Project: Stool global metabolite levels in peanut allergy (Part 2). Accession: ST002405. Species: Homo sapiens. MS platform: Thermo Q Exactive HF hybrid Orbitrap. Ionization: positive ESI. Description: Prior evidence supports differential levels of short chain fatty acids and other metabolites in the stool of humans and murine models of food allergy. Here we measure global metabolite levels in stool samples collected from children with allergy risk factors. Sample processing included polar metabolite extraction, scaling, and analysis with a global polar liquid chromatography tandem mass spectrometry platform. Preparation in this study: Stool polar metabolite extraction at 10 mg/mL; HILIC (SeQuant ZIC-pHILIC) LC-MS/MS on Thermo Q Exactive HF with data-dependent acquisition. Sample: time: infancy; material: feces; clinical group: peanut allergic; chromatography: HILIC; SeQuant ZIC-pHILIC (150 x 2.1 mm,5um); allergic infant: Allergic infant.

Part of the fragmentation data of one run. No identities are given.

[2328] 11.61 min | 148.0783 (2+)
mass 84.045, ab 100; mass 130.050, ab 32; mass 102.056, ab 32; mass 56.050, ab 8

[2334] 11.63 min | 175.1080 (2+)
mass 115.087, ab 100; mass 70.066, ab 67; mass 158.081, ab 36; mass 157.097, ab 26; mass 175.108, ab 21; mass 116.071, ab 19; mass 139.087, ab 9; mass 71.050, ab 8; mass 112.076, ab 8; mass 133.097, ab 5;
mass 74.024, ab 4

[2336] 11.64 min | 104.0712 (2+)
mass 87.045, ab 100; mass 69.034, ab 28; mass 86.061, ab 28; mass 104.071, ab 12; mass 58.066, ab 12

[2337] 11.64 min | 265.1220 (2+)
mass 265.122, ab 100; mass 132.077, ab 30; mass 133.081, ab 23; mass 90.056, ab 11; mass 91.059, ab 5; mass 73.029, ab 2

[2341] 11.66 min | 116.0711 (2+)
mass 70.066, ab 100; mass 116.071, ab 30

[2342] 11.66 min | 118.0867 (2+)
mass 101.060, ab 100; mass 72.082, ab 96; mass 55.055, ab 63; mass 56.050, ab 38; mass 100.076, ab 34; mass 118.087, ab 18; mass 83.050, ab 15; mass 59.050, ab 12; mass 82.066, ab 5

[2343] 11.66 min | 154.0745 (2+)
mass 89.056, ab 100; mass 136.064, ab 38; mass 107.066, ab 32; mass 154.074, ab 14; mass 60.057, ab 10

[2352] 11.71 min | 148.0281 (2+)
mass 84.045, ab 100; mass 102.056, ab 31; mass 130.050, ab 30; mass 56.050, ab 8

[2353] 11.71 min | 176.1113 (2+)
mass 116.091, ab 100; mass 134.045, ab 91; mass 88.040, ab 59; mass 70.066, ab 58; mass 71.069, ab 57; mass 159.085, ab 56; mass 115.087, ab 41; mass 74.024, ab 30; mass 158.045, ab 27; mass 158.101, ab 25;
mass 116.035, ab 24; mass 117.075, ab 21; mass 71.050, ab 19; mass 130.050, ab 18; mass 140.090, ab 11; mass 130.098, ab 10; mass 70.030, ab 10; mass 113.080, ab 7; mass 72.053, ab 5

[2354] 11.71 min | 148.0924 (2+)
mass 84.045, ab 100; mass 130.050, ab 36; mass 102.056, ab 34; mass 56.050, ab 8

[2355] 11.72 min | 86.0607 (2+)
mass 69.034, ab 100; mass 86.061, ab 60; mass 68.050, ab 6

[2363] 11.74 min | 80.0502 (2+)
mass 80.050, ab 100; mass 53.040, ab 1

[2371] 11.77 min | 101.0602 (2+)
mass 55.055, ab 100; mass 101.060, ab 41; mass 59.050, ab 29; mass 83.050, ab 20

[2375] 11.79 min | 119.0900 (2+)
mass 102.064, ab 100; mass 56.059, ab 46; mass 101.080, ab 34; mass 57.054, ab 24; mass 56.050, ab 18; mass 84.053, ab 18; mass 55.055, ab 17; mass 119.090, ab 14; mass 60.053, ab 9; mass 101.060, ab 8;
mass 59.050, ab 5; mass 73.085, ab 5

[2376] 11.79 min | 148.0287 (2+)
mass 84.045, ab 100; mass 130.050, ab 31; mass 102.056, ab 27; mass 56.050, ab 10

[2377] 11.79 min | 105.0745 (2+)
mass 88.048, ab 100; mass 70.038, ab 26; mass 87.064, ab 24; mass 87.045, ab 9; mass 105.075, ab 6

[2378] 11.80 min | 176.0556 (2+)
mass 134.045, ab 100; mass 88.040, ab 63; mass 74.024, ab 32; mass 116.091, ab 22; mass 158.045, ab 22; mass 116.035, ab 21; mass 130.050, ab 16; mass 70.066, ab 12; mass 70.030, ab 11; mass 71.069, ab 11;
mass 159.085, ab 10; mass 115.087, ab 9; mass 130.098, ab 8; mass 71.050, ab 6; mass 158.101, ab 6

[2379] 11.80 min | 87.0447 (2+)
mass 87.045, ab 100; mass 70.038, ab 10; mass 69.034, ab 2; mass 70.983, ab 1; mass 84.473, ab 1; mass 74.036, ab 1; mass 84.456, ab 1; mass 77.287, ab 1; mass 77.942, ab 1; mass 77.246, ab 1;
mass 77.276, ab 1

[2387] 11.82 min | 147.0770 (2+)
mass 84.045, ab 100; mass 130.050, ab 90; mass 123.965, ab 15; mass 64.928, ab 5; mass 147.077, ab 5; mass 77.490, ab 5; mass 81.084, ab 5; mass 107.882, ab 5; mass 80.987, ab 4; mass 86.365, ab 4

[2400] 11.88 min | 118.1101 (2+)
mass 101.060, ab 100; mass 55.055, ab 57; mass 56.050, ab 38; mass 100.076, ab 32; mass 83.050, ab 16; mass 59.050, ab 15; mass 72.081, ab 4

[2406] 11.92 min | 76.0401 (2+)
mass 76.040, ab 100; mass 84.704, ab 5; mass 58.066, ab 5; mass 77.941, ab 4; mass 84.739, ab 4; mass 77.936, ab 3; mass 86.357, ab 3; mass 84.837, ab 3; mass 57.876, ab 3; mass 71.203, ab 3;
mass 56.814, ab 2; mass 55.590, ab 2; mass 77.620, ab 2

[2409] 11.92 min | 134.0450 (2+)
mass 74.024, ab 100; mass 88.040, ab 68; mass 116.035, ab 12; mass 134.045, ab 10; mass 70.030, ab 6

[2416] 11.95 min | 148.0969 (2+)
mass 84.045, ab 100; mass 130.050, ab 37; mass 102.055, ab 34; mass 85.065, ab 17; mass 56.050, ab 9; mass 148.097, ab 9

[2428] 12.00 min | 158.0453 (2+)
mass 112.040, ab 100; mass 84.045, ab 52; mass 130.050, ab 19; mass 55.019, ab 10; mass 158.045, ab 7; mass 140.034, ab 6; mass 88.040, ab 5; mass 100.040, ab 5; mass 56.050, ab 4

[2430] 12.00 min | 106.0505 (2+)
mass 60.045, ab 100; mass 88.040, ab 14; mass 89.049, ab 8; mass 106.050, ab 7

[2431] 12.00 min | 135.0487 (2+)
mass 74.024, ab 100; mass 89.043, ab 95; mass 75.028, ab 95; mass 88.040, ab 41; mass 117.038, ab 25; mass 135.048, ab 19; mass 75.022, ab 14; mass 89.037, ab 13; mass 77.332, ab 10; mass 77.337, ab 8;
mass 80.808, ab 8; mass 152.205, ab 8; mass 77.933, ab 7; mass 97.375, ab 7; mass 77.454, ab 7; mass 77.356, ab 7; mass 74.103, ab 7; mass 80.833, ab 7; mass 71.026, ab 7; mass 74.076, ab 7;
mass 88.524, ab 7; mass 84.523, ab 6

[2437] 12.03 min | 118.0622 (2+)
mass 101.060, ab 100; mass 55.055, ab 45; mass 100.076, ab 36; mass 56.050, ab 34; mass 83.050, ab 17; mass 59.050, ab 12; mass 72.082, ab 5

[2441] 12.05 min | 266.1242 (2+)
mass 248.113, ab 100; mass 266.124, ab 41; mass 230.102, ab 15; mass 87.045, ab 9; mass 116.071, ab 9; mass 98.061, ab 9; mass 182.082, ab 6; mass 86.061, ab 5; mass 69.034, ab 5; mass 70.066, ab 5

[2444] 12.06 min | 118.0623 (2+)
mass 101.060, ab 100; mass 55.055, ab 49; mass 56.050, ab 39; mass 100.076, ab 34; mass 83.050, ab 18; mass 59.050, ab 13; mass 72.082, ab 4

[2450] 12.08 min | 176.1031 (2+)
mass 159.077, ab 100; mass 112.040, ab 97; mass 70.066, ab 60; mass 158.045, ab 58; mass 101.024, ab 48; mass 76.040, ab 46; mass 84.045, ab 34; mass 113.071, ab 27; mass 140.034, ab 25; mass 55.019, ab 14;
mass 73.029, ab 14; mass 130.050, ab 12; mass 115.087, ab 9; mass 176.103, ab 7; mass 116.070, ab 6; mass 114.056, ab 5; mass 134.045, ab 4

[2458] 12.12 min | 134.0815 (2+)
mass 74.024, ab 100; mass 88.040, ab 69; mass 71.050, ab 22; mass 116.035, ab 13; mass 134.081, ab 7; mass 70.030, ab 6

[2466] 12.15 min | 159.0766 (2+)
mass 70.066, ab 100; mass 113.071, ab 66; mass 159.077, ab 31; mass 114.055, ab 14; mass 115.087, ab 8

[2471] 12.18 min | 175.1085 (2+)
mass 115.087, ab 100; mass 84.081, ab 87; mass 175.108, ab 77; mass 70.066, ab 77; mass 158.081, ab 42; mass 88.040, ab 37; mass 134.045, ab 31; mass 74.024, ab 29; mass 112.076, ab 28; mass 116.071, ab 24;
mass 130.087, ab 23; mass 157.098, ab 20; mass 129.103, ab 19; mass 71.050, ab 12; mass 116.035, ab 11; mass 147.113, ab 10; mass 139.087, ab 6; mass 153.010, ab 6; mass 107.883, ab 5; mass 67.055, ab 4;
mass 58.938, ab 4

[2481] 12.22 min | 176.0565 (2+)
mass 159.077, ab 100; mass 70.066, ab 64; mass 113.071, ab 27; mass 115.087, ab 10; mass 116.071, ab 5; mass 114.055, ab 4

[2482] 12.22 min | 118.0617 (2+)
mass 101.060, ab 100; mass 55.055, ab 55; mass 56.050, ab 38; mass 100.076, ab 34; mass 118.061, ab 19; mass 72.082, ab 17; mass 83.050, ab 16; mass 76.040, ab 14; mass 59.050, ab 13; mass 72.056, ab 12;
mass 101.035, ab 11; mass 73.040, ab 5

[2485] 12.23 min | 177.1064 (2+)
mass 160.080, ab 100; mass 71.069, ab 42; mass 70.066, ab 29; mass 114.075, ab 22; mass 116.091, ab 8; mass 177.107, ab 6; mass 113.071, ab 6; mass 159.077, ab 6; mass 117.074, ab 4

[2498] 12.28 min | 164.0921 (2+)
mass 164.092, ab 100; mass 100.076, ab 65; mass 118.087, ab 55; mass 82.066, ab 51; mass 101.060, ab 46; mass 74.025, ab 41; mass 83.050, ab 27; mass 146.081, ab 25; mass 128.071, ab 22; mass 73.066, ab 8;
mass 55.055, ab 8; mass 83.875, ab 8; mass 83.903, ab 8; mass 76.770, ab 8; mass 57.035, ab 7; mass 87.854, ab 7; mass 76.765, ab 7; mass 77.944, ab 7; mass 131.338, ab 7; mass 83.855, ab 6;
mass 121.789, ab 6; mass 83.840, ab 6

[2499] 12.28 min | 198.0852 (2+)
mass 198.085, ab 100; mass 138.053, ab 30; mass 153.064, ab 26; mass 181.058, ab 23; mass 155.079, ab 11; mass 83.732, ab 2; mass 216.519, ab 2; mass 121.788, ab 2; mass 77.947, ab 2; mass 91.895, ab 2;
mass 83.718, ab 1; mass 80.052, ab 1; mass 76.659, ab 1; mass 80.105, ab 1; mass 174.992, ab 1; mass 87.657, ab 1; mass 76.610, ab 1; mass 83.789, ab 1; mass 80.047, ab 1; mass 86.367, ab 1;
mass 216.498, ab 1; mass 76.619, ab 1

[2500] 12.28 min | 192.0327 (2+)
mass 146.027, ab 100; mass 58.996, ab 23; mass 88.040, ab 18; mass 100.022, ab 17; mass 192.033, ab 16; mass 105.001, ab 6; mass 86.991, ab 6

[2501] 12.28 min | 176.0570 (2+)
mass 159.077, ab 100; mass 70.066, ab 64; mass 113.071, ab 28; mass 115.087, ab 10; mass 116.071, ab 5; mass 114.056, ab 4

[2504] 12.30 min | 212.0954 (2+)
mass 212.095, ab 100; mass 88.076, ab 5; mass 58.066, ab 4; mass 72.082, ab 4; mass 123.011, ab 3; mass 90.092, ab 3; mass 70.066, ab 1; mass 168.069, ab 1; mass 59.050, ab 1; mass 130.098, ab 1;
mass 55.055, ab 1

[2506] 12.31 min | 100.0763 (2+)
mass 100.076, ab 100; mass 56.050, ab 80; mass 72.082, ab 14; mass 55.055, ab 4; mass 83.086, ab 4; mass 82.066, ab 4; mass 76.705, ab 4; mass 76.551, ab 3; mass 96.220, ab 3; mass 76.558, ab 3;
mass 87.747, ab 3; mass 83.837, ab 3

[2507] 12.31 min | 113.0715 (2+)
mass 70.066, ab 100; mass 113.071, ab 23; mass 86.061, ab 5

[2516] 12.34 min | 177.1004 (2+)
mass 160.080, ab 100; mass 71.069, ab 39; mass 70.066, ab 26; mass 114.075, ab 23; mass 116.091, ab 8; mass 113.071, ab 6; mass 159.077, ab 5; mass 117.075, ab 5

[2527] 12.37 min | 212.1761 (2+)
mass 212.176, ab 100; mass 88.076, ab 21; mass 58.066, ab 9; mass 72.082, ab 8; mass 123.011, ab 7; mass 90.092, ab 6; mass 55.055, ab 6; mass 70.066, ab 4; mass 113.071, ab 4; mass 130.098, ab 2;
mass 168.068, ab 2; mass 209.669, ab 1; mass 107.872, ab 1; mass 59.050, ab 1; mass 83.941, ab 1; mass 184.464, ab 1; mass 86.356, ab 1; mass 80.339, ab 1; mass 76.793, ab 1; mass 96.661, ab 1;
mass 77.938, ab 1; mass 83.923, ab 1

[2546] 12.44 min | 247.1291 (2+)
mass 247.129, ab 100; mass 84.081, ab 81; mass 129.102, ab 31; mass 211.108, ab 29; mass 147.113, ab 25; mass 130.086, ab 21; mass 101.024, ab 7; mass 73.029, ab 6; mass 56.050, ab 5; mass 55.019, ab 4;
mass 229.118, ab 4

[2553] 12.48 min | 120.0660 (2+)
mass 84.045, ab 100; mass 74.061, ab 35; mass 102.056, ab 32; mass 56.050, ab 30; mass 120.066, ab 29; mass 103.039, ab 21; mass 85.029, ab 14

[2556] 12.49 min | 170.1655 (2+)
mass 170.165, ab 100; mass 71.061, ab 6; mass 88.088, ab 6; mass 55.055, ab 5; mass 80.777, ab 2; mass 77.304, ab 2; mass 74.050, ab 2; mass 70.997, ab 2; mass 84.489, ab 2; mass 107.537, ab 2;
mass 80.883, ab 2; mass 92.726, ab 2; mass 77.310, ab 2; mass 77.424, ab 2; mass 80.783, ab 2; mass 97.303, ab 2; mass 84.603, ab 1; mass 84.496, ab 1; mass 99.039, ab 1; mass 74.003, ab 1;
mass 74.143, ab 1; mass 77.287, ab 1

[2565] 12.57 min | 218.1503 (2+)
mass 84.081, ab 100; mass 218.150, ab 56; mass 129.102, ab 34; mass 147.113, ab 20; mass 201.124, ab 18; mass 130.087, ab 8; mass 56.050, ab 5; mass 200.139, ab 5

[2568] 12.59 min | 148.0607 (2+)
mass 84.045, ab 100; mass 102.055, ab 29; mass 130.050, ab 29; mass 105.066, ab 26; mass 88.040, ab 20; mass 131.045, ab 14; mass 148.060, ab 13; mass 85.066, ab 12; mass 85.040, ab 9; mass 56.050, ab 6

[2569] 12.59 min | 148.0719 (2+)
mass 84.045, ab 100; mass 102.056, ab 37; mass 130.050, ab 32; mass 105.066, ab 31; mass 88.040, ab 20; mass 131.045, ab 16; mass 85.066, ab 14; mass 85.040, ab 10; mass 56.051, ab 8

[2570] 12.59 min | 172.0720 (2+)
mass 172.072, ab 100; mass 155.045, ab 20; mass 82.030, ab 12; mass 128.034, ab 10; mass 56.050, ab 7; mass 100.040, ab 4; mass 85.029, ab 4; mass 152.476, ab 3; mass 77.330, ab 3; mass 145.061, ab 3;
mass 130.724, ab 3; mass 77.383, ab 3; mass 184.465, ab 3; mass 84.518, ab 2; mass 88.562, ab 2; mass 74.141, ab 2; mass 77.341, ab 2; mass 165.447, ab 2; mass 74.073, ab 2; mass 99.164, ab 2;
mass 80.744, ab 2; mass 77.938, ab 2

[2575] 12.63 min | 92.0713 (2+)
mass 74.061, ab 100; mass 92.071, ab 42; mass 77.813, ab 8; mass 70.702, ab 7; mass 71.387, ab 7; mass 77.725, ab 7; mass 77.948, ab 7; mass 77.819, ab 7; mass 74.533, ab 7; mass 56.050, ab 7;
mass 68.557, ab 6; mass 71.384, ab 6; mass 71.482, ab 6; mass 68.517, ab 6; mass 68.495, ab 6; mass 71.486, ab 6; mass 68.574, ab 6; mass 74.538, ab 6; mass 77.837, ab 5; mass 81.309, ab 5;
mass 65.843, ab 5; mass 89.053, ab 5

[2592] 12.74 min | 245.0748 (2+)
mass 245.075, ab 100; mass 84.081, ab 7; mass 85.085, ab 6; mass 80.581, ab 1; mass 84.282, ab 1; mass 70.066, ab 1; mass 88.250, ab 1; mass 77.113, ab 1; mass 131.693, ab 1; mass 77.117, ab 1;
mass 77.082, ab 1; mass 73.869, ab 1; mass 77.940, ab 1; mass 88.207, ab 1; mass 84.287, ab 1; mass 70.825, ab 1; mass 138.561, ab 1; mass 80.575, ab 1; mass 77.172, ab 1; mass 107.264, ab 1;
mass 96.221, ab 1; mass 77.093, ab 1

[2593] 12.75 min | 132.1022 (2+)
mass 86.097, ab 100; mass 86.364, ab 5; mass 84.746, ab 5; mass 132.103, ab 5; mass 80.911, ab 4; mass 84.656, ab 4; mass 70.698, ab 4; mass 74.270, ab 4; mass 152.773, ab 4; mass 121.789, ab 4;
mass 77.453, ab 4

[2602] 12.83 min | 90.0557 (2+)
mass 72.081, ab 100; mass 90.056, ab 60; mass 71.236, ab 13; mass 68.362, ab 12; mass 74.300, ab 12; mass 93.071, ab 11; mass 77.592, ab 11; mass 71.240, ab 10; mass 107.881, ab 10; mass 81.044, ab 10;
mass 71.245, ab 10; mass 77.943, ab 9; mass 58.936, ab 9; mass 68.358, ab 9; mass 77.547, ab 9; mass 74.407, ab 9; mass 77.541, ab 9; mass 84.775, ab 9; mass 71.262, ab 9; mass 97.661, ab 9;
mass 86.362, ab 8; mass 74.385, ab 8

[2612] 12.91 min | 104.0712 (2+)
mass 87.045, ab 100; mass 86.061, ab 52; mass 58.066, ab 38; mass 104.071, ab 35; mass 69.034, ab 32; mass 84.228, ab 13; mass 84.160, ab 11; mass 77.030, ab 11; mass 73.785, ab 11; mass 86.361, ab 11;
mass 80.494, ab 10; mass 70.744, ab 10; mass 84.191, ab 10; mass 80.489, ab 10; mass 76.986, ab 10; mass 88.155, ab 10; mass 92.364, ab 10; mass 73.789, ab 9; mass 107.875, ab 9; mass 77.876, ab 9;
mass 84.131, ab 9; mass 88.028, ab 9

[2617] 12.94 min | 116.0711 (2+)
mass 70.066, ab 100; mass 116.071, ab 31

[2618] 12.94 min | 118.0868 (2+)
mass 72.082, ab 100; mass 55.055, ab 26; mass 101.060, ab 23; mass 56.050, ab 10; mass 118.087, ab 9; mass 100.076, ab 7; mass 83.050, ab 5

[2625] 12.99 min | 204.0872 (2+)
mass 126.055, ab 100; mass 138.055, ab 62; mass 144.066, ab 61; mass 84.082, ab 60; mass 84.046, ab 43; mass 186.077, ab 26; mass 129.103, ab 24; mass 96.045, ab 24; mass 168.066, ab 19; mass 204.087, ab 19;
mass 187.108, ab 16; mass 60.045, ab 12; mass 97.029, ab 7; mass 147.114, ab 7; mass 70.066, ab 7; mass 98.061, ab 6; mass 186.125, ab 6; mass 130.087, ab 6; mass 86.355, ab 6; mass 126.342, ab 5;
mass 77.089, ab 5; mass 84.302, ab 5
